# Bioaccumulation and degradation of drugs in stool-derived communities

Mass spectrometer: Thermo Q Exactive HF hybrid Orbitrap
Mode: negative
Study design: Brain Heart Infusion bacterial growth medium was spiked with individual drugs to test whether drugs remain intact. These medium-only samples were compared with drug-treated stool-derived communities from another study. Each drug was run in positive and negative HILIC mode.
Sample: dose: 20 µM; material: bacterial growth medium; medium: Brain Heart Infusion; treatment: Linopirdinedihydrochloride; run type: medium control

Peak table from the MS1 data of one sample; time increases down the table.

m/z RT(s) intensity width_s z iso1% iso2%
403.035 151 1.7e5 2 - - -
289.042 151 1.3e5 2 - - -
357.068 151 1.3e5 2 - - -
248.054 151 1.4e6 3 1 11 -
792.861 151 8.9e5 3 1 16 -
316.042 151 7.3e5 2 1 17 -
690.880 151 4.5e5 3 - - -
102.956 151 3.4e5 3 - - -
335.047 151 3.3e5 3 - - -
384.029 151 2.6e5 3 - - -
84.990 151 2.2e5 4 - - -
452.017 151 2.1e5 2 - - -
520.004 151 1.3e5 2 - - -
104.953 151 1.3e5 2 - - -
724.874 151 1.3e6 3 1 16 -
860.849 151 4.0e5 3 - - -
622.893 151 2.2e5 3 - - -
112.648 151 1.4e5 3 - - -
184.059 152 4.0e5 3 - - -
228.049 152 2.0e5 2 - - -
759.368 152 1.6e5 3 2 46 -
725.375 152 1.3e5 2 - - -
160.061 152 1.2e6 5 - - -
391.071 152 2.6e5 3 - - -
495.190 152 1.8e5 3 - - -
353.095 152 1.4e5 2 - - -
323.084 153 6.3e5 2 - - -
473.208 153 6.0e5 4 - - -
299.123 153 5.1e5 3 - - -
370.161 153 3.7e5 4 - - -
367.110 153 2.4e5 3 - - -
543.169 153 1.8e5 3 - - -
100.914 153 1.6e5 5 - - -
296.135 153 1.5e5 3 - - -
287.069 153 1.4e5 2 - - -
553.231 153 1.4e5 5 - - -
800.386 153 1.3e5 2 - - -
467.972 153 7.3e5 3 - - -
603.948 153 3.9e5 2 - - -
671.936 153 2.9e5 2 - - -
